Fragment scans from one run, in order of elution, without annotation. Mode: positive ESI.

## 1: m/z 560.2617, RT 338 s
m=560.267;h=1000 | m=524.242;h=237 | m=558.235;h=142 |
m=554.237;h=133 | m=557.250;h=102 | m=337.261;h=89 |
m=540.229;h=61 | m=557.616;h=51 | m=543.241;h=48 |
m=254.891;h=47 | m=314.168;h=44 | m=392.921;h=42 |
m=506.289;h=42 | m=308.201;h=40

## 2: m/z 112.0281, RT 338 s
m=112.027;h=1000 | m=84.014;h=125 | m=100.941;h=91 |
m=97.026;h=50

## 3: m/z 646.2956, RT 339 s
m=554.245;h=1000 | m=555.244;h=242 | m=556.256;h=196 |
m=536.237;h=183 | m=518.225;h=172 | m=572.257;h=107 |
m=573.269;h=106 | m=507.489;h=80 | m=558.245;h=75 |
m=537.208;h=72 | m=573.517;h=67 | m=500.215;h=65 |
m=501.218;h=64 | m=538.253;h=61

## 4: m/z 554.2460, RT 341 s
m=554.247;h=1000 | m=536.240;h=118 | m=500.229;h=104 |
m=501.216;h=98 | m=538.303;h=74 | m=343.763;h=70 |
m=453.207;h=63 | m=275.131;h=61 | m=538.268;h=60 |
m=552.361;h=60 | m=518.229;h=58 | m=536.312;h=54 |
m=550.646;h=54 | m=184.075;h=53

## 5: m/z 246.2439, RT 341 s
m=246.244;h=1000 | m=81.068;h=103 | m=106.090;h=97 |
m=184.989;h=87 | m=143.006;h=84 | m=161.005;h=81 |
m=228.231;h=81 | m=164.151;h=72 | m=131.001;h=69 |
m=198.983;h=69 | m=168.183;h=62 | m=207.136;h=59 |
m=201.013;h=53 | m=142.160;h=44

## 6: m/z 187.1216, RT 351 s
m=187.123;h=1000 | m=84.961;h=149 | m=168.089;h=145 |
m=157.009;h=140 | m=165.000;h=128 | m=127.093;h=123 |
m=126.964;h=119 | m=109.098;h=115 | m=93.018;h=106 |
m=131.006;h=106 | m=185.103;h=98 | m=179.981;h=77 |
m=181.952;h=77 | m=148.965;h=72

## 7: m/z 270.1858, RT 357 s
m=176.145;h=1000 | m=270.188;h=576 | m=167.021;h=176 |
m=146.094;h=167 | m=148.117;h=151 | m=195.021;h=143 |
m=94.930;h=139 | m=260.116;h=139 | m=156.997;h=122 |
m=250.011;h=118 | m=228.090;h=114 | m=230.008;h=114 |
m=251.147;h=114 | m=185.091;h=106

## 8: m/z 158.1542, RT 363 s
m=158.157;h=1000 | m=112.026;h=215 | m=102.090;h=193 |
m=101.021;h=136 | m=139.001;h=106 | m=90.949;h=68 |
m=141.054;h=64 | m=153.977;h=64

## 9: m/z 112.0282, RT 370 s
m=112.027;h=1000 | m=79.014;h=129 | m=74.973;h=112 |
m=93.023;h=102 | m=90.016;h=98 | m=99.913;h=81

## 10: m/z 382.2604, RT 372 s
m=382.261;h=1000 | m=232.121;h=545 | m=161.136;h=146 |
m=191.075;h=146 | m=193.993;h=146 | m=257.988;h=130 |
m=81.033;h=126 | m=216.919;h=126 | m=249.027;h=126 |
m=184.975;h=114 | m=290.898;h=114 | m=133.104;h=106 |
m=151.073;h=102 | m=177.033;h=98

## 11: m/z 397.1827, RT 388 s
m=397.180;h=1000 | m=268.052;h=129 | m=316.954;h=108 |
m=125.005;h=105 | m=169.084;h=105 | m=395.219;h=105 |
m=175.905;h=99 | m=172.121;h=96 | m=224.087;h=90 |
m=354.904;h=90 | m=202.953;h=87 | m=112.990;h=81 |
m=259.169;h=81 | m=149.015;h=78

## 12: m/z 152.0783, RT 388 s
m=129.062;h=1000 | m=152.080;h=559 | m=133.057;h=342 |
m=141.070;h=342 | m=120.120;h=283 | m=130.020;h=250 |
m=101.035;h=243 | m=142.989;h=217 | m=150.077;h=204 |
m=123.034;h=178 | m=130.976;h=164 | m=120.055;h=151 |
m=146.998;h=118 | m=114.036;h=86

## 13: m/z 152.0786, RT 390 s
m=138.069;h=1000 | m=129.063;h=468 | m=133.061;h=456 |
m=140.040;h=430 | m=150.086;h=418 | m=128.010;h=392 |
m=123.060;h=355 | m=131.001;h=342 | m=132.066;h=317 |
m=125.056;h=291 | m=146.998;h=279 | m=138.023;h=253 |
m=110.977;h=215

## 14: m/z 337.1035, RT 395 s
m=337.103;h=1000 | m=251.916;h=120 | m=219.024;h=82 |
m=224.959;h=82 | m=187.992;h=79 | m=164.018;h=77 |
m=264.012;h=72 | m=221.039;h=70 | m=328.232;h=70 |
m=187.111;h=65 | m=193.159;h=65 | m=169.012;h=62 |
m=263.027;h=60 | m=293.067;h=60

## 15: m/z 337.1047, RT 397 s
m=337.104;h=1000 | m=285.976;h=106 | m=263.076;h=98 |
m=149.001;h=95 | m=247.988;h=89 | m=270.973;h=75 |
m=283.001;h=73 | m=335.158;h=70 | m=334.090;h=64 |
m=269.031;h=61 | m=253.196;h=59 | m=243.034;h=56 |
m=268.901;h=53 | m=284.889;h=53

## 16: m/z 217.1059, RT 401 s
m=217.105;h=1000 | m=187.098;h=916 | m=193.021;h=691 |
m=193.001;h=524 | m=199.109;h=464 | m=151.934;h=393 |
m=211.009;h=369 | m=98.974;h=357 | m=157.014;h=357 |
m=172.074;h=357 | m=132.081;h=345 | m=133.923;h=345 |
m=160.074;h=345 | m=154.945;h=286

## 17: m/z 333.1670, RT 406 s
m=333.168;h=1000 | m=149.062;h=339 | m=202.095;h=172 |
m=228.994;h=167 | m=331.213;h=163 | m=154.925;h=154 |
m=285.986;h=140 | m=257.030;h=136 | m=266.060;h=136 |
m=213.073;h=131 | m=248.009;h=131 | m=182.885;h=122 |
m=279.029;h=122 | m=252.018;h=118

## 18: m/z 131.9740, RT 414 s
m=86.096;h=1000 | m=112.028;h=384 | m=120.023;h=351 |
m=131.975;h=260 | m=121.034;h=234 | m=87.100;h=229 |
m=93.023;h=183 | m=113.962;h=101 | m=79.024;h=98 |
m=101.888;h=93 | m=74.976;h=85 | m=97.029;h=77 |
m=120.997;h=77 | m=84.015;h=72

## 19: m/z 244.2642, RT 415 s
m=244.266;h=1000 | m=225.128;h=135 | m=213.035;h=118 |
m=188.995;h=82 | m=155.989;h=76 | m=189.052;h=68 |
m=133.066;h=62 | m=159.038;h=62 | m=237.009;h=50 |
m=187.038;h=44 | m=239.040;h=41 | m=136.970;h=32

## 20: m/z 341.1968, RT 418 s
m=267.123;h=1000 | m=163.112;h=676 | m=285.137;h=425 |
m=149.060;h=419 | m=323.187;h=267 | m=119.068;h=116 |
m=147.080;h=97 | m=269.124;h=79 | m=150.062;h=73 |
m=268.124;h=73 | m=341.196;h=67 | m=324.109;h=45 |
m=101.058;h=44 | m=175.147;h=42

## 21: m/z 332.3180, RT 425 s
m=332.318;h=1000 | m=270.280;h=169 | m=149.060;h=125 |
m=257.012;h=59 | m=193.993;h=50 | m=320.672;h=49 |
m=138.947;h=44 | m=203.024;h=44 | m=118.919;h=43 |
m=233.110;h=43 | m=250.022;h=40 | m=293.051;h=40 |
m=88.064;h=38 | m=319.903;h=38

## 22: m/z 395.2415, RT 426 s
m=259.172;h=1000 | m=260.174;h=239 | m=203.103;h=157 |
m=188.083;h=122 | m=267.128;h=112 | m=262.137;h=96 |
m=261.167;h=82 | m=313.966;h=78 | m=260.133;h=70 |
m=283.985;h=66 | m=327.050;h=66 | m=337.979;h=64 |
m=281.229;h=60 | m=266.976;h=56

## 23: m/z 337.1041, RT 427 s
m=337.104;h=1000 | m=80.946;h=118 | m=151.104;h=111 |
m=140.052;h=99 | m=173.981;h=99 | m=99.978;h=96 |
m=130.999;h=96 | m=197.986;h=96 | m=304.980;h=96 |
m=309.696;h=96 | m=233.186;h=93 | m=312.112;h=93 |
m=261.991;h=90 | m=255.975;h=87

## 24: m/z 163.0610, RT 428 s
m=117.053;h=1000 | m=163.061;h=326 | m=142.024;h=126 |
m=145.092;h=123 | m=124.055;h=109 | m=99.042;h=88 |
m=103.039;h=77 | m=145.056;h=49

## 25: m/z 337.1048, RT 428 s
m=337.108;h=1000 | m=264.907;h=121 | m=263.010;h=119 |
m=267.988;h=107 | m=167.021;h=102 | m=220.906;h=96 |
m=335.230;h=88 | m=314.667;h=79 | m=143.006;h=76 |
m=243.016;h=73 | m=334.999;h=73 | m=252.978;h=71 |
m=300.084;h=71 | m=318.278;h=71

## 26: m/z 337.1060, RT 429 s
m=337.103;h=1000 | m=317.194;h=125 | m=335.229;h=96 |
m=176.039;h=85 | m=227.018;h=72 | m=148.949;h=69 |
m=172.967;h=69 | m=275.111;h=69 | m=260.028;h=66 |
m=263.008;h=66 | m=276.931;h=64 | m=306.680;h=64 |
m=289.217;h=61 | m=179.103;h=59

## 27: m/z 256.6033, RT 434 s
m=135.082;h=1000 | m=131.003;h=256 | m=235.077;h=242 |
m=254.100;h=220 | m=133.061;h=143 | m=207.010;h=132 |
m=245.091;h=125 | m=244.080;h=117 | m=177.004;h=114 |
m=121.102;h=110 | m=169.058;h=106 | m=225.024;h=106 |
m=211.073;h=103 | m=84.088;h=99

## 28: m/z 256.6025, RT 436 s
m=135.080;h=1000 | m=254.102;h=428 | m=225.022;h=375 |
m=236.089;h=375 | m=245.096;h=344 | m=107.084;h=308 |
m=244.075;h=299 | m=169.049;h=161 | m=178.058;h=161 |
m=253.103;h=161 | m=251.057;h=147 | m=153.013;h=143 |
m=247.092;h=138 | m=146.997;h=125

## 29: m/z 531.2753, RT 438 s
m=119.085;h=1000 | m=531.275;h=219 | m=133.065;h=163 |
m=263.129;h=137 | m=120.089;h=95 | m=437.195;h=85 |
m=118.086;h=44 | m=397.210;h=43

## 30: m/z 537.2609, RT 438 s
m=123.055;h=1000 | m=415.212;h=820 | m=119.085;h=727 |
m=135.080;h=185 | m=416.217;h=173 | m=281.138;h=154 |
m=120.089;h=103 | m=124.058;h=67 | m=417.217;h=57 |
m=147.066;h=47 | m=124.041;h=43 | m=281.103;h=42 |
m=534.282;h=40

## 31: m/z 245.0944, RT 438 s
m=245.094;h=1000 | m=135.081;h=519 | m=169.052;h=458 |
m=236.087;h=427 | m=159.002;h=225 | m=178.111;h=156 |
m=154.040;h=137 | m=136.091;h=134 | m=236.245;h=134 |
m=221.085;h=130 | m=156.047;h=126 | m=138.040;h=122 |
m=190.996;h=122 | m=149.034;h=118

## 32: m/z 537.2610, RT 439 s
m=415.212;h=1000 | m=123.055;h=928 | m=119.086;h=921 |
m=135.080;h=264 | m=416.217;h=232 | m=281.141;h=173 |
m=537.259;h=64 | m=124.059;h=53 | m=437.186;h=44 |
m=184.071;h=41 | m=120.087;h=41

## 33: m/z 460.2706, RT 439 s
m=119.084;h=1000 | m=415.215;h=956 | m=460.267;h=595 |
m=135.081;h=288 | m=416.217;h=241 | m=281.142;h=193 |
m=120.091;h=168 | m=282.137;h=108 | m=415.154;h=97 |
m=211.155;h=77 | m=399.260;h=75 | m=382.116;h=71 |
m=147.062;h=69 | m=206.939;h=64

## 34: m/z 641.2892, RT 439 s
m=434.183;h=1000 | m=437.196;h=594 | m=434.695;h=395 |
m=300.109;h=383 | m=453.169;h=191 | m=435.175;h=168 |
m=189.076;h=156 | m=178.058;h=148 | m=505.434;h=148 |
m=569.184;h=137 | m=175.045;h=133 | m=191.002;h=133 |
m=278.288;h=133 | m=119.068;h=129

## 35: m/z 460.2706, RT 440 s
m=119.085;h=1000 | m=415.215;h=743 | m=135.080;h=217 |
m=373.136;h=134 | m=136.073;h=123 | m=380.400;h=116 |
m=358.236;h=112 | m=215.130;h=109 | m=454.215;h=109 |
m=171.128;h=105 | m=213.010;h=105 | m=264.070;h=105 |
m=374.682;h=105 | m=402.840;h=101

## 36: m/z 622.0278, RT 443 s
m=622.030;h=1000 | m=540.011;h=124 | m=475.995;h=77 |
m=184.072;h=49 | m=359.240;h=44 | m=311.953;h=40 |
m=331.953;h=40 | m=619.411;h=40 | m=478.986;h=35 |
m=477.991;h=34 | m=89.040;h=32 | m=243.940;h=30 |
m=455.972;h=30 | m=557.993;h=30

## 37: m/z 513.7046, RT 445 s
m=513.704;h=1000 | m=497.198;h=186 | m=495.686;h=131 |
m=504.703;h=104 | m=79.053;h=103 | m=505.196;h=103 |
m=188.096;h=101 | m=432.683;h=92 | m=85.028;h=87 |
m=192.024;h=85 | m=436.942;h=80 | m=240.015;h=78 |
m=258.012;h=76 | m=122.058;h=73

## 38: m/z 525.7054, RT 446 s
m=525.698;h=1000 | m=503.185;h=752 | m=188.092;h=402 |
m=516.699;h=358 | m=517.208;h=256 | m=190.968;h=248 |
m=258.005;h=228 | m=172.950;h=205 | m=521.196;h=197 |
m=444.679;h=189 | m=504.202;h=181 | m=296.023;h=169 |
m=367.203;h=157 | m=478.165;h=154

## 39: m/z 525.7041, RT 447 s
m=525.704;h=1000 | m=516.698;h=322 | m=503.196;h=295 |
m=517.200;h=183 | m=188.096;h=127 | m=261.027;h=109 |
m=154.937;h=107 | m=152.072;h=105 | m=118.919;h=100 |
m=394.479;h=94 | m=411.670;h=89 | m=353.046;h=87 |
m=445.215;h=87 | m=473.223;h=87

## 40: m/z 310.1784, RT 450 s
m=310.181;h=1000 | m=149.014;h=87 | m=183.985;h=69 |
m=148.998;h=57 | m=162.953;h=57 | m=270.073;h=55 |
m=137.009;h=49 | m=198.987;h=49 | m=135.118;h=45 |
m=228.101;h=43 | m=182.953;h=40 | m=184.079;h=40 |
m=210.899;h=38 | m=287.078;h=34

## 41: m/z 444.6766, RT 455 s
m=444.679;h=1000 | m=435.667;h=159 | m=188.092;h=154 |
m=228.979;h=135 | m=154.942;h=132 | m=367.200;h=119 |
m=436.169;h=85 | m=306.003;h=81 | m=386.160;h=74 |
m=414.661;h=73 | m=206.101;h=66 | m=246.986;h=66 |
m=85.027;h=63 | m=136.930;h=62

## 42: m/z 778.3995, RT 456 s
m=313.275;h=1000 | m=778.398;h=462 | m=220.040;h=207 |
m=314.279;h=125 | m=760.387;h=82 | m=532.302;h=79 |
m=437.195;h=75 | m=188.090;h=65 | m=250.048;h=64 |
m=466.135;h=61 | m=742.384;h=56 | m=533.306;h=43

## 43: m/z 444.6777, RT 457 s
m=435.669;h=1000 | m=313.139;h=724 | m=110.060;h=582 |
m=136.904;h=510 | m=161.133;h=490 | m=184.075;h=449 |
m=367.194;h=449 | m=408.202;h=429 | m=287.997;h=378 |
m=368.076;h=378 | m=136.932;h=367 | m=282.899;h=367 |
m=239.987;h=347 | m=227.065;h=337

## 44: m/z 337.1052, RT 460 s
m=337.106;h=1000 | m=335.226;h=187 | m=247.147;h=110 |
m=290.183;h=95 | m=233.082;h=90 | m=234.993;h=82 |
m=240.106;h=79 | m=89.059;h=74 | m=240.087;h=74 |
m=127.074;h=69 | m=246.984;h=69 | m=247.241;h=59 |
m=202.037;h=54 | m=220.275;h=54

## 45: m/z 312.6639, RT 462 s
m=312.665;h=1000 | m=276.144;h=883 | m=149.063;h=550 |
m=184.073;h=494 | m=267.143;h=278 | m=244.109;h=239 |
m=273.016;h=233 | m=149.009;h=217 | m=178.050;h=211 |
m=145.088;h=189 | m=266.847;h=178 | m=298.312;h=172 |
m=125.002;h=167 | m=209.114;h=167

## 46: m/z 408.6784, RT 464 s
m=408.679;h=1000 | m=136.933;h=157 | m=188.094;h=142 |
m=276.144;h=141 | m=154.941;h=113 | m=313.269;h=103 |
m=399.669;h=81 | m=228.981;h=77 | m=97.029;h=68 |
m=170.083;h=67 | m=239.993;h=67 | m=361.164;h=66 |
m=86.060;h=62 | m=389.106;h=55

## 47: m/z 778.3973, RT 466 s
m=778.399;h=1000 | m=313.274;h=539 | m=532.304;h=445 |
m=314.276;h=134 | m=533.308;h=131 | m=760.390;h=117 |
m=152.070;h=80 | m=514.294;h=77 | m=742.377;h=74 |
m=562.314;h=68 | m=188.093;h=61 | m=761.386;h=57 |
m=140.070;h=45 | m=220.035;h=43

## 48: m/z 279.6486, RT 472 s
m=240.101;h=1000 | m=184.075;h=904 | m=181.029;h=687 |
m=124.998;h=614 | m=135.084;h=446 | m=198.969;h=446 |
m=149.004;h=385 | m=149.137;h=385 | m=184.055;h=385 |
m=243.128;h=361 | m=241.096;h=349 | m=263.236;h=349 |
m=221.225;h=313 | m=97.009;h=301

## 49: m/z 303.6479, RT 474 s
m=88.039;h=1000 | m=135.116;h=793 | m=240.096;h=793 |
m=104.107;h=652 | m=106.052;h=630 | m=228.979;h=532 |
m=154.938;h=478 | m=184.070;h=413 | m=270.110;h=402 |
m=112.988;h=348 | m=147.122;h=337 | m=166.062;h=337 |
m=243.137;h=337 | m=134.107;h=326

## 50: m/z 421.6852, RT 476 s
m=421.687;h=1000 | m=258.002;h=156 | m=86.058;h=144 |
m=382.669;h=80 | m=412.681;h=80 | m=400.681;h=60 |
m=136.930;h=59 | m=210.975;h=59 | m=188.090;h=56 |
m=214.953;h=56 | m=154.937;h=53 | m=350.024;h=52 |
m=280.109;h=48 | m=323.386;h=48

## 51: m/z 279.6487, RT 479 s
m=184.074;h=1000 | m=228.978;h=327 | m=104.106;h=249 |
m=112.992;h=241 | m=167.048;h=222 | m=131.002;h=214 |
m=180.955;h=187 | m=136.930;h=157 | m=216.977;h=157 |
m=271.141;h=157 | m=172.950;h=149 | m=240.100;h=141 |
m=246.989;h=141 | m=244.021;h=130

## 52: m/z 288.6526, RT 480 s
m=287.135;h=1000 | m=118.922;h=748 | m=112.993;h=653 |
m=256.003;h=631 | m=113.059;h=589 | m=95.087;h=442 |
m=104.110;h=411 | m=151.097;h=379 | m=184.072;h=379 |
m=284.103;h=379 | m=240.101;h=358 | m=105.114;h=337 |
m=196.933;h=337 | m=240.960;h=326

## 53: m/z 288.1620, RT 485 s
m=240.102;h=1000 | m=184.073;h=935 | m=125.001;h=463 |
m=277.150;h=455 | m=241.109;h=242 | m=190.962;h=221 |
m=268.148;h=193 | m=276.930;h=188 | m=246.995;h=168 |
m=154.940;h=156 | m=149.041;h=152 | m=267.065;h=148 |
m=216.979;h=143 | m=130.998;h=139

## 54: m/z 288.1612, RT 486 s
m=184.074;h=1000 | m=240.101;h=608 | m=277.156;h=509 |
m=125.001;h=281 | m=268.158;h=270 | m=288.160;h=190 |
m=96.043;h=160 | m=222.122;h=160 | m=216.985;h=137 |
m=230.075;h=137 | m=286.119;h=137 | m=241.103;h=133 |
m=269.122;h=133 | m=162.947;h=122

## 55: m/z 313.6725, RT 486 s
m=313.673;h=1000 | m=277.158;h=358 | m=240.101;h=264 |
m=295.192;h=261 | m=149.062;h=220 | m=184.074;h=200 |
m=296.296;h=108 | m=196.963;h=94 | m=162.957;h=92 |
m=268.304;h=92 | m=104.112;h=89 | m=181.024;h=85 |
m=246.989;h=76 | m=291.806;h=71

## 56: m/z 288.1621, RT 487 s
m=240.105;h=1000 | m=184.070;h=553 | m=277.153;h=504 |
m=172.950;h=455 | m=181.028;h=455 | m=278.130;h=390 |
m=198.965;h=374 | m=259.302;h=333 | m=277.937;h=293 |
m=286.169;h=285 | m=136.934;h=252 | m=214.143;h=252 |
m=268.146;h=236 | m=110.991;h=228

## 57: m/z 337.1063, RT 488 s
m=337.107;h=1000 | m=167.069;h=114 | m=335.216;h=106 |
m=335.186;h=91 | m=245.007;h=86 | m=293.147;h=74 |
m=240.102;h=72 | m=132.012;h=69 | m=166.997;h=62 |
m=289.071;h=59 | m=290.280;h=59 | m=205.190;h=54 |
m=314.052;h=52 | m=196.126;h=49

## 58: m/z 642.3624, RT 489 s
m=642.359;h=1000 | m=339.290;h=920 | m=188.092;h=411 |
m=558.322;h=305 | m=340.297;h=178 | m=606.338;h=172 |
m=624.359;h=127 | m=152.072;h=100 | m=559.325;h=99 |
m=588.337;h=81 | m=607.345;h=71 | m=220.038;h=68 |
m=134.062;h=57 | m=276.066;h=55

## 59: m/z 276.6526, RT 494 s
m=184.071;h=1000 | m=216.975;h=504 | m=86.094;h=344 |
m=180.957;h=328 | m=179.129;h=294 | m=172.955;h=286 |
m=148.036;h=269 | m=136.929;h=244 | m=167.042;h=235 |
m=174.073;h=227 | m=201.091;h=227 | m=165.029;h=219 |
m=145.102;h=202 | m=95.083;h=193

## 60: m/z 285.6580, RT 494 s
m=104.105;h=1000 | m=184.072;h=986 | m=277.155;h=736 |
m=228.980;h=600 | m=258.040;h=386 | m=112.990;h=371 |
m=216.984;h=322 | m=162.946;h=307 | m=125.001;h=293 |
m=278.181;h=293 | m=254.995;h=279 | m=264.109;h=271 |
m=282.174;h=264 | m=144.935;h=257

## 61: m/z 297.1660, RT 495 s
m=256.002;h=1000 | m=274.017;h=670 | m=154.949;h=613 |
m=239.243;h=500 | m=83.089;h=490 | m=293.163;h=481 |
m=240.103;h=462 | m=177.059;h=434 | m=184.079;h=415 |
m=136.929;h=387 | m=196.930;h=368 | m=188.919;h=358 |
m=284.135;h=358 | m=287.159;h=349

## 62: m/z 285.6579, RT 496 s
m=277.153;h=1000 | m=184.072;h=542 | m=112.993;h=482 |
m=148.109;h=411 | m=136.937;h=280 | m=195.143;h=274 |
m=276.886;h=262 | m=198.971;h=244 | m=268.146;h=214 |
m=104.090;h=190 | m=148.085;h=190 | m=104.106;h=179 |
m=152.062;h=179 | m=267.860;h=179

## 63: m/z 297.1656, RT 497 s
m=285.156;h=1000 | m=239.234;h=979 | m=237.991;h=958 |
m=286.156;h=938 | m=184.075;h=854 | m=156.026;h=833 |
m=270.994;h=812 | m=240.093;h=771 | m=255.993;h=771 |
m=167.044;h=729 | m=257.025;h=729 | m=268.152;h=729 |
m=281.163;h=729 | m=85.100;h=688

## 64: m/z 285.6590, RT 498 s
m=277.150;h=1000 | m=184.079;h=896 | m=243.146;h=812 |
m=125.001;h=750 | m=276.870;h=646 | m=274.929;h=604 |
m=81.067;h=583 | m=277.095;h=562 | m=118.917;h=521 |
m=198.967;h=521 | m=148.111;h=500 | m=240.031;h=479 |
m=256.121;h=458 | m=190.964;h=396

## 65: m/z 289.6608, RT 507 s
m=184.074;h=1000 | m=240.099;h=668 | m=86.097;h=495 |
m=95.084;h=373 | m=256.002;h=373 | m=131.004;h=296 |
m=125.000;h=230 | m=265.258;h=209 | m=162.948;h=204 |
m=279.115;h=204 | m=280.138;h=204 | m=279.158;h=194 |
m=250.095;h=173 | m=176.850;h=168

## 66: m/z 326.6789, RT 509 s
m=290.163;h=1000 | m=184.072;h=470 | m=326.674;h=334 |
m=281.159;h=226 | m=104.107;h=218 | m=290.121;h=188 |
m=285.126;h=173 | m=272.158;h=143 | m=301.173;h=139 |
m=162.942;h=132 | m=308.230;h=132 | m=310.182;h=132 |
m=163.032;h=128 | m=150.038;h=120

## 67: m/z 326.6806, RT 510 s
m=290.162;h=1000 | m=326.677;h=477 | m=281.158;h=280 |
m=149.013;h=168 | m=145.053;h=128 | m=184.073;h=123 |
m=131.002;h=115 | m=104.105;h=112 | m=240.024;h=109 |
m=310.172;h=107 | m=301.169;h=104 | m=239.768;h=101 |
m=291.212;h=101 | m=314.087;h=99

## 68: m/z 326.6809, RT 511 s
m=290.162;h=1000 | m=281.204;h=288 | m=240.100;h=281 |
m=291.156;h=266 | m=180.968;h=259 | m=219.140;h=230 |
m=116.074;h=216 | m=130.999;h=216 | m=137.134;h=209 |
m=196.936;h=201 | m=281.803;h=201 | m=292.164;h=201 |
m=309.228;h=201 | m=119.083;h=194

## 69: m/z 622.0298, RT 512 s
m=622.029;h=1000 | m=539.995;h=128 | m=363.291;h=82 |
m=184.075;h=73 | m=619.362;h=66 | m=365.299;h=62 |
m=478.027;h=53 | m=290.914;h=45 | m=455.987;h=45 |
m=413.959;h=44 | m=321.237;h=41 | m=230.924;h=38 |
m=308.937;h=38 | m=245.936;h=37

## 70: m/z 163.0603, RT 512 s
m=117.053;h=1000 | m=163.061;h=564 | m=146.982;h=172 |
m=114.028;h=159 | m=150.033;h=147 | m=99.041;h=138 |
m=117.979;h=108 | m=140.017;h=65 | m=150.967;h=60 |
m=85.040;h=47

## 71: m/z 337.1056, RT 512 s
m=337.104;h=1000 | m=209.030;h=138 | m=278.007;h=108 |
m=329.196;h=108 | m=193.128;h=105 | m=154.943;h=102 |
m=217.012;h=102 | m=335.212;h=96 | m=153.058;h=93 |
m=284.097;h=93 | m=301.675;h=93 | m=158.046;h=87 |
m=327.127;h=84 | m=180.953;h=81

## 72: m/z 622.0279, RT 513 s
m=622.030;h=1000 | m=184.073;h=79 | m=365.302;h=65 |
m=619.354;h=58 | m=226.978;h=49 | m=475.998;h=47 |
m=247.934;h=37 | m=540.025;h=37 | m=127.038;h=35 |
m=204.977;h=33 | m=285.959;h=32 | m=414.009;h=32 |
m=434.962;h=31 | m=413.978;h=30

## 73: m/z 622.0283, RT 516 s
m=622.029;h=1000 | m=540.002;h=102 | m=618.333;h=63 |
m=619.378;h=61 | m=476.005;h=50 | m=245.938;h=46 |
m=457.990;h=43 | m=331.954;h=38 | m=287.967;h=37 |
m=558.009;h=37 | m=321.239;h=33 | m=184.073;h=32 |
m=352.942;h=29 | m=587.307;h=29

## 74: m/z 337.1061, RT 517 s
m=337.106;h=1000 | m=254.013;h=104 | m=156.075;h=81 |
m=296.335;h=81 | m=291.164;h=78 | m=216.922;h=75 |
m=135.031;h=73 | m=115.037;h=70 | m=307.011;h=70 |
m=332.155;h=70 | m=125.067;h=68 | m=232.982;h=65 |
m=313.267;h=65 | m=114.986;h=62

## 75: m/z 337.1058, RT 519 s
m=337.111;h=1000 | m=225.992;h=117 | m=151.036;h=110 |
m=246.989;h=104 | m=335.013;h=104 | m=335.188;h=104 |
m=335.216;h=104 | m=207.025;h=84 | m=228.867;h=81 |
m=319.193;h=81 | m=304.143;h=78 | m=133.062;h=75 |
m=163.145;h=71 | m=165.983;h=71

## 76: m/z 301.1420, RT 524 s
m=301.140;h=1000 | m=100.050;h=129 | m=179.108;h=111 |
m=256.978;h=108 | m=282.047;h=108 | m=299.225;h=97 |
m=255.256;h=90 | m=295.131;h=90 | m=209.945;h=86 |
m=298.071;h=82 | m=229.015;h=75 | m=185.982;h=72 |
m=281.198;h=72 | m=281.253;h=72

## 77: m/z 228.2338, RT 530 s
m=228.236;h=1000 | m=166.009;h=129 | m=209.044;h=103 |
m=188.920;h=90 | m=174.996;h=75 | m=130.085;h=67 |
m=162.969;h=64 | m=115.037;h=62 | m=109.101;h=57 |
m=158.963;h=57 | m=175.040;h=54 | m=118.920;h=49 |
m=223.109;h=46 | m=135.058;h=44

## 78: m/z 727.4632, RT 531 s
m=727.462;h=1000 | m=184.073;h=238 | m=341.298;h=39 |
m=639.275;h=34 | m=723.510;h=33 | m=640.278;h=25 |
m=724.937;h=23 | m=243.120;h=20 | m=467.485;h=20 |
m=478.323;h=18 | m=441.661;h=18 | m=125.000;h=17 |
m=698.725;h=17 | m=273.101;h=16

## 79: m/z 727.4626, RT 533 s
m=727.460;h=1000 | m=184.074;h=156 | m=641.350;h=26 |
m=199.094;h=17 | m=215.095;h=15 | m=639.287;h=15 |
m=287.142;h=15 | m=655.362;h=14 | m=724.496;h=13 |
m=155.067;h=10 | m=170.089;h=10 | m=271.154;h=10 |
m=642.362;h=9 | m=272.158;h=9

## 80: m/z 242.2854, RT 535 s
m=242.287;h=1000 | m=167.107;h=109 | m=200.189;h=75

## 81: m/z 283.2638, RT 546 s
m=153.132;h=1000 | m=163.151;h=982 | m=265.256;h=875 |
m=255.000;h=732 | m=121.100;h=714 | m=184.071;h=714 |
m=130.999;h=661 | m=267.265;h=643 | m=260.144;h=589 |
m=85.102;h=571 | m=176.960;h=571 | m=167.024;h=554 |
m=181.140;h=536 | m=83.083;h=500

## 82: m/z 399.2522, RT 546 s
m=337.208;h=1000 | m=399.253;h=716 | m=339.220;h=364 |
m=331.214;h=314 | m=338.205;h=259 | m=320.203;h=229 |
m=357.228;h=207 | m=319.195;h=155 | m=163.015;h=140 |
m=119.079;h=132 | m=340.228;h=130 | m=214.889;h=115 |
m=133.066;h=112 | m=355.214;h=110

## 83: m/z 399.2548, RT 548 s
m=399.250;h=1000 | m=337.207;h=801 | m=339.223;h=476 |
m=331.219;h=371 | m=397.302;h=322 | m=135.080;h=238 |
m=119.083;h=234 | m=338.213;h=220 | m=378.739;h=213 |
m=207.098;h=171 | m=115.042;h=129 | m=397.185;h=126 |
m=355.229;h=122 | m=166.063;h=119

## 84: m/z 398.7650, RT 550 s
m=337.203;h=1000 | m=339.221;h=643 | m=398.766;h=566 |
m=331.214;h=412 | m=163.014;h=371 | m=357.235;h=349 |
m=397.263;h=285 | m=338.214;h=276 | m=313.206;h=240 |
m=320.187;h=204 | m=325.217;h=195 | m=341.192;h=158 |
m=396.317;h=154 | m=319.191;h=140

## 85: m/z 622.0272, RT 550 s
m=622.028;h=1000 | m=540.008;h=135 | m=574.895;h=123 |
m=184.072;h=90 | m=331.953;h=80 | m=333.957;h=73 |
m=393.974;h=70 | m=477.989;h=61 | m=575.884;h=60 |
m=287.949;h=59 | m=415.984;h=54 | m=578.878;h=51 |
m=349.963;h=50 | m=411.982;h=47

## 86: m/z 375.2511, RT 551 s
m=375.251;h=1000 | m=194.095;h=95 | m=321.207;h=62 |
m=207.050;h=61 | m=245.236;h=59 | m=182.006;h=57 |
m=197.049;h=54 | m=338.219;h=48 | m=372.742;h=46 |
m=185.134;h=45 | m=176.153;h=43 | m=241.194;h=43 |
m=373.398;h=43 | m=191.149;h=41

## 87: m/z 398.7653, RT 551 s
m=337.210;h=1000 | m=163.015;h=413 | m=339.224;h=375 |
m=398.771;h=350 | m=357.237;h=244 | m=125.000;h=201 |
m=338.202;h=191 | m=147.079;h=159 | m=355.210;h=156 |
m=216.982;h=152 | m=185.057;h=124 | m=356.322;h=124 |
m=331.212;h=110 | m=141.163;h=106

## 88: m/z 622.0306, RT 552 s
m=622.034;h=1000 | m=184.075;h=130 | m=575.382;h=68 |
m=478.321;h=67 | m=540.005;h=66 | m=575.894;h=46 |
m=291.935;h=44 | m=457.989;h=42 | m=558.034;h=41 |
m=576.914;h=41 | m=287.954;h=40 | m=290.929;h=40 |
m=248.918;h=34 | m=411.980;h=33

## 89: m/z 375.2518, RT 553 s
m=375.253;h=1000 | m=286.159;h=190 | m=244.266;h=161 |
m=241.040;h=149 | m=187.035;h=132 | m=230.030;h=124 |
m=283.082;h=107 | m=321.231;h=99 | m=141.057;h=83 |
m=228.904;h=83 | m=292.891;h=74 | m=373.259;h=74 |
m=283.197;h=70 | m=348.724;h=70

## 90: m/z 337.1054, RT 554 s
m=337.105;h=1000 | m=154.059;h=128 | m=321.263;h=117 |
m=123.082;h=107 | m=167.021;h=104 | m=245.114;h=101 |
m=289.172;h=85 | m=314.037;h=83 | m=263.248;h=75 |
m=111.084;h=69 | m=133.025;h=69 | m=295.229;h=69 |
m=221.002;h=67 | m=199.004;h=64

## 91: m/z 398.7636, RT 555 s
m=337.207;h=1000 | m=398.764;h=966 | m=339.222;h=702 |
m=355.211;h=672 | m=331.217;h=600 | m=357.231;h=553 |
m=184.072;h=247 | m=356.217;h=247 | m=319.195;h=238 |
m=242.084;h=208 | m=311.193;h=192 | m=163.011;h=174 |
m=340.221;h=166 | m=374.200;h=140

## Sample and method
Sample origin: Mus musculus
Mass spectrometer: maXis
Run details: material: fetal liver; treatment: poly I:C, Streptococcus
Study: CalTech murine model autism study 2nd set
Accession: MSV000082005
